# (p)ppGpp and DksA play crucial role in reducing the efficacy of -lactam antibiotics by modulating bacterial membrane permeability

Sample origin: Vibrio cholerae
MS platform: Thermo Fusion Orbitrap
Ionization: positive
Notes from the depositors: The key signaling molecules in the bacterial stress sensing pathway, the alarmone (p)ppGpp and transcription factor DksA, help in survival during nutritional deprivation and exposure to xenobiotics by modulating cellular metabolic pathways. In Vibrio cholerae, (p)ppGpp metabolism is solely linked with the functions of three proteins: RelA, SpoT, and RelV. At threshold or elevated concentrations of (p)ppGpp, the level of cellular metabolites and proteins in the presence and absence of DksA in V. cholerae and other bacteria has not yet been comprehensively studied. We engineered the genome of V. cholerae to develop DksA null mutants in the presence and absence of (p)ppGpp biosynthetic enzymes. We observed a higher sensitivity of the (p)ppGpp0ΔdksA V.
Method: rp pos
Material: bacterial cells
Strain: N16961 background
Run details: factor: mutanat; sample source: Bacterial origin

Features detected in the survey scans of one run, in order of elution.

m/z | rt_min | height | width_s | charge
113.019 | 4.77 | 3.8e3 | 16 | -
710.138 | 4.80 | 3.4e4 | 7 | -
537.099 | 4.80 | 3.0e4 | 12 | 2
115.039 | 4.80 | 1.7e4 | 7 | -
548.090 | 4.80 | 1.1e4 | 35 | -
376.154 | 4.80 | 8.0e3 | 7 | -
112.120 | 4.80 | 7.8e3 | 280 | -
179.143 | 4.80 | 6.5e3 | 291 | -
127.039 | 4.80 | 5.7e3 | 153 | -
159.065 | 4.80 | 4.6e3 | 12 | -
123.003 | 4.80 | 4.0e3 | 18 | -
311.256 | 4.80 | 3.9e3 | 14 | -
461.723 | 4.83 | 1.6e4 | 7 | -
320.182 | 4.83 | 1.4e4 | 9 | -
141.091 | 4.83 | 1.1e4 | 32 | -
400.146 | 4.83 | 9.2e3 | 7 | -
183.101 | 4.83 | 8.6e3 | 18 | -
177.007 | 4.83 | 5.0e3 | 16 | -
222.149 | 4.83 | 4.1e3 | 16 | -
141.066 | 4.83 | 3.6e3 | 14 | -
304.187 | 4.86 | 3.4e4 | 9 | -
250.103 | 4.86 | 3.0e4 | 18 | -
215.066 | 4.86 | 2.7e4 | 18 | -
318.166 | 4.86 | 2.7e4 | 9 | -
474.118 | 4.86 | 2.1e4 | 7 | -
187.071 | 4.86 | 1.6e4 | 21 | -
271.033 | 4.86 | 1.4e4 | 18 | -
334.197 | 4.89 | 3.5e4 | 7 | -
274.176 | 4.89 | 2.8e4 | 11 | -
195.123 | 4.89 | 1.5e4 | 9 | -
460.240 | 4.89 | 1.1e4 | 9 | -
165.127 | 4.89 | 5.1e3 | 121 | -
243.232 | 4.89 | 4.8e3 | 43 | -
253.253 | 4.89 | 4.5e3 | 21 | -
150.006 | 4.89 | 3.6e3 | 28 | -
217.105 | 4.92 | 2.9e4 | 7 | -
139.075 | 4.92 | 1.8e4 | 289 | -
423.235 | 4.92 | 1.3e4 | 7 | -
166.985 | 4.92 | 4.8e3 | 44 | -
235.246 | 4.92 | 4.4e3 | 12 | -
181.002 | 4.92 | 4.0e3 | 14 | -
508.107 | 4.95 | 2.1e4 | 5 | -
359.229 | 4.95 | 2.1e4 | 7 | -
331.198 | 4.95 | 1.5e4 | 11 | -
123.044 | 4.95 | 8.3e3 | 12 | -
359.211 | 4.95 | 5.1e3 | 34 | -
137.060 | 4.95 | 4.9e3 | 28 | -
126.055 | 4.95 | 4.6e3 | 108 | -
316.684 | 4.97 | 1.3e4 | 7 | -
284.295 | 4.97 | 8.3e3 | 37 | -
214.090 | 4.97 | 5.9e3 | 7 | -
295.090 | 4.97 | 5.3e3 | 11 | -
237.185 | 4.97 | 5.0e3 | 16 | -
243.134 | 5.00 | 3.2e4 | 5 | -
367.872 | 5.00 | 2.5e4 | 7 | -
233.059 | 5.00 | 2.3e4 | 7 | -
185.154 | 5.00 | 1.9e4 | 567 | -
139.018 | 5.00 | 1.5e4 | 358 | -
130.965 | 5.00 | 1.1e4 | 50 | -
141.091 | 5.00 | 9.5e3 | 7 | -
174.128 | 5.00 | 5.8e3 | 34 | -
313.274 | 5.00 | 5.4e3 | 94 | -
417.235 | 5.00 | 5.0e3 | 27 | -
187.097 | 5.00 | 4.8e3 | 75 | -
394.347 | 5.00 | 4.5e3 | 16 | -
229.180 | 5.00 | 4.5e3 | 39 | -
285.279 | 5.00 | 4.0e3 | 7 | -
167.013 | 5.03 | 2.6e4 | 199 | -
664.172 | 5.03 | 2.0e4 | 5 | -
377.184 | 5.03 | 1.5e4 | 5 | -
185.042 | 5.03 | 5.9e3 | 9 | -
118.069 | 5.03 | 5.7e3 | 117 | -
195.138 | 5.03 | 5.6e3 | 34 | -
173.079 | 5.03 | 4.8e3 | 18 | -
304.187 | 5.06 | 3.6e4 | 7 | -
456.046 | 5.06 | 3.4e4 | 9 | -
300.192 | 5.06 | 3.3e4 | 9 | -
385.742 | 5.06 | 1.1e4 | 14 | -
593.158 | 5.06 | 9.0e3 | 362 | -
183.101 | 5.06 | 8.4e3 | 16 | -
421.322 | 5.06 | 6.4e3 | 106 | -
520.139 | 5.06 | 4.4e3 | 11 | -
316.187 | 5.09 | 2.6e4 | 7 | -
141.091 | 5.09 | 1.1e4 | 25 | -
547.245 | 5.09 | 6.6e3 | 11 | -
140.953 | 5.09 | 5.0e3 | 25 | -
227.164 | 5.09 | 4.5e3 | 35 | -
581.759 | 5.12 | 3.2e4 | 9 | 2
167.107 | 5.12 | 1.4e4 | 252 | -
389.203 | 5.12 | 1.0e4 | 12 | -
344.182 | 5.12 | 7.7e3 | 9 | -
116.107 | 5.12 | 5.9e3 | 269 | -
156.146 | 5.12 | 5.4e3 | 174 | -
282.279 | 5.12 | 5.2e3 | 7 | -
165.091 | 5.15 | 1.6e4 | 9 | -
380.182 | 5.15 | 7.1e3 | 7 | -
86.097 | 5.15 | 4.4e3 | 16 | -
175.133 | 5.18 | 6.4e3 | 215 | -
148.976 | 5.21 | 2.2e4 | 156 | -
517.262 | 5.21 | 1.3e4 | 16 | -
359.265 | 5.21 | 9.9e3 | 12 | -
387.272 | 5.21 | 9.5e3 | 7 | -
313.214 | 5.21 | 5.1e3 | 110 | -
332.280 | 5.21 | 5.1e3 | 110 | -
164.980 | 5.21 | 3.9e3 | 18 | -
433.230 | 5.24 | 3.6e4 | 7 | -
115.039 | 5.24 | 4.9e3 | 19 | -
752.225 | 5.27 | 4.0e4 | 5 | -
360.202 | 5.27 | 3.7e4 | 7 | -
376.616 | 5.27 | 3.1e4 | 7 | -
247.640 | 5.27 | 2.1e4 | 7 | -
387.607 | 5.27 | 1.2e4 | 7 | -
774.207 | 5.27 | 8.8e3 | 11 | -
316.684 | 5.30 | 2.8e4 | 7 | -
165.091 | 5.30 | 1.8e4 | 9 | -
331.198 | 5.30 | 1.4e4 | 7 | -
375.188 | 5.30 | 1.4e4 | 16 | -
810.133 | 5.30 | 8.8e3 | 27 | -
213.149 | 5.30 | 5.8e3 | 18 | -
192.944 | 5.30 | 5.2e3 | 16 | -
237.185 | 5.30 | 4.3e3 | 36 | -
469.099 | 5.30 | 4.1e3 | 12 | -
227.237 | 5.30 | 3.9e3 | 12 | -
169.047 | 5.33 | 1.4e4 | 9 | -
359.229 | 5.33 | 1.0e4 | 9 | -
183.101 | 5.33 | 8.5e3 | 16 | -
390.112 | 5.33 | 5.6e3 | 52 | -
619.660 | 5.33 | 4.8e3 | 16 | -
505.918 | 5.36 | 1.9e4 | 7 | -
389.240 | 5.36 | 1.4e4 | 7 | -
361.208 | 5.36 | 1.1e4 | 16 | -
163.061 | 5.36 | 8.0e3 | 229 | -
145.122 | 5.36 | 7.2e3 | 103 | -
153.052 | 5.36 | 6.4e3 | 32 | -
171.102 | 5.36 | 4.8e3 | 19 | -
151.975 | 5.36 | 4.1e3 | 25 | -
152.969 | 5.36 | 3.5e3 | 19 | -
332.218 | 5.39 | 2.8e4 | 9 | -
457.678 | 5.39 | 2.5e4 | 9 | -
377.208 | 5.39 | 2.0e4 | 11 | 2
223.206 | 5.39 | 1.3e4 | 477 | -
370.136 | 5.39 | 1.0e4 | 9 | -
375.224 | 5.39 | 9.3e3 | 12 | -
173.029 | 5.39 | 4.9e3 | 60 | -
95.061 | 5.39 | 4.4e3 | 19 | -
279.272 | 5.39 | 4.4e3 | 14 | -
115.039 | 5.39 | 4.0e3 | 16 | -
294.145 | 5.42 | 2.5e4 | 11 | -
165.091 | 5.42 | 1.8e4 | 30 | -
183.101 | 5.42 | 9.8e3 | 20 | -
348.159 | 5.42 | 9.6e3 | 18 | -
181.084 | 5.42 | 7.3e3 | 21 | -
299.126 | 5.42 | 5.9e3 | 252 | -
139.139 | 5.42 | 4.0e3 | 25 | -
280.994 | 5.45 | 7.8e3 | 108 | -
100.112 | 5.45 | 5.3e3 | 36 | -
215.066 | 5.45 | 4.6e3 | 14 | -
187.071 | 5.45 | 4.6e3 | 53 | -
227.079 | 5.48 | 3.9e4 | 7 | -
504.262 | 5.48 | 2.6e4 | 5 | -
585.375 | 5.48 | 1.6e4 | 7 | -
345.195 | 5.48 | 7.9e3 | 12 | -
460.240 | 5.48 | 6.7e3 | 9 | -
229.216 | 5.48 | 4.1e3 | 11 | -
389.203 | 5.51 | 9.9e3 | 16 | -
345.043 | 5.51 | 6.9e3 | 25 | -
206.067 | 5.51 | 4.7e3 | 19 | -
520.139 | 5.51 | 4.2e3 | 25 | -
261.131 | 5.54 | 3.3e4 | 7 | -
162.991 | 5.54 | 3.1e4 | 66 | -
239.149 | 5.54 | 2.8e4 | 9 | -
249.157 | 5.54 | 2.3e4 | 5 | -
750.209 | 5.54 | 2.2e4 | 7 | -
560.069 | 5.54 | 1.8e4 | 11 | -
364.154 | 5.54 | 9.1e3 | 7 | -
313.199 | 5.54 | 5.3e3 | 52 | -
571.060 | 5.54 | 4.9e3 | 11 | -
145.086 | 5.54 | 4.4e3 | 16 | -
167.055 | 5.54 | 4.1e3 | 16 | -
243.196 | 5.54 | 3.9e3 | 9 | -
119.070 | 5.54 | 3.8e3 | 14 | -
461.224 | 5.57 | 3.2e4 | 7 | -
348.177 | 5.57 | 2.6e4 | 11 | -
318.166 | 5.57 | 1.8e4 | 14 | -
330.202 | 5.57 | 1.7e4 | 14 | -
583.274 | 5.57 | 1.7e4 | 5 | -
195.123 | 5.57 | 6.0e3 | 27 | -
357.213 | 5.57 | 5.7e3 | 21 | -
394.347 | 5.57 | 4.7e3 | 53 | -
474.293 | 5.60 | 6.9e3 | 7 | -
163.039 | 5.60 | 5.3e3 | 23 | -
76.039 | 5.60 | 4.8e3 | 82 | -
594.159 | 5.60 | 4.3e3 | 14 | -
203.107 | 5.60 | 3.7e3 | 12 | -
81.017 | 5.60 | 3.0e3 | 11 | -
820.849 | 5.63 | 3.9e4 | 11 | -
161.012 | 5.63 | 9.1e3 | 179 | -
193.029 | 5.63 | 6.4e3 | 13 | -
145.050 | 5.63 | 4.8e3 | 43 | -
430.089 | 5.63 | 4.4e3 | 13 | -
